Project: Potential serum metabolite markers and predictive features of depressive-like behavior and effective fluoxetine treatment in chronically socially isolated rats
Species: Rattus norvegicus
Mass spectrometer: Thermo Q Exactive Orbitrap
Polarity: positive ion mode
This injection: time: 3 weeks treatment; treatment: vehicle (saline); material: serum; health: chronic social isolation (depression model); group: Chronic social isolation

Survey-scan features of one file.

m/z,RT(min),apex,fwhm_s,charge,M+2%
138.9942,2.04,1.0e6,22,-,-
141.0098,2.04,9.8e5,29,-,-
129.0695,2.04,9.7e5,29,1,-
140.0258,2.04,9.7e5,22,-,-
126.0910,2.04,8.9e5,13,-,-
221.1097,2.04,7.3e5,16,-,-
154.0773,2.04,7.0e5,26,-,-
143.0851,2.04,5.1e5,22,1,-
225.0746,2.04,5.0e5,29,-,-
116.0615,2.04,4.7e5,29,-,-
520.3307,2.04,3.9e5,13,-,-
166.0342,2.04,3.6e5,26,-,-
209.0434,2.04,3.5e5,26,-,-
152.0615,2.04,3.4e5,22,-,-
143.0069,2.04,3.4e5,26,-,-
172.0877,2.04,3.4e5,29,-,-
144.0930,2.04,3.3e5,32,-,-
130.0774,2.04,3.2e5,29,-,-
178.0413,2.04,3.0e5,29,-,-
226.0618,2.04,2.5e5,35,-,-
142.0647,2.04,2.1e5,16,-,-
114.0102,2.04,1.9e5,22,-,-
226.1047,2.04,1.5e5,22,-,-
167.0385,2.04,1.3e5,35,-,-
83.0529,2.04,1.3e5,51,-,-
149.0146,2.04,1.2e5,32,-,-
67.0537,2.04,1.2e5,16,-,-
98.9992,2.04,1.2e5,19,-,-
226.0443,2.04,1.0e5,39,-,-
256.0981,2.04,1.0e5,32,-,-
156.0804,2.04,9.9e4,29,-,-
209.0393,2.04,9.4e4,26,-,-
91.0532,2.04,6.3e4,42,-,-
75.0219,2.04,5.7e4,26,-,-
115.0538,2.09,8.1e5,32,1,-
152.0258,2.09,2.8e5,26,-,-
140.9912,2.09,2.8e5,32,-,-
144.0565,2.09,2.5e5,22,-,-
125.0103,2.09,2.2e5,26,-,-
179.0697,2.09,1.8e5,29,-,-
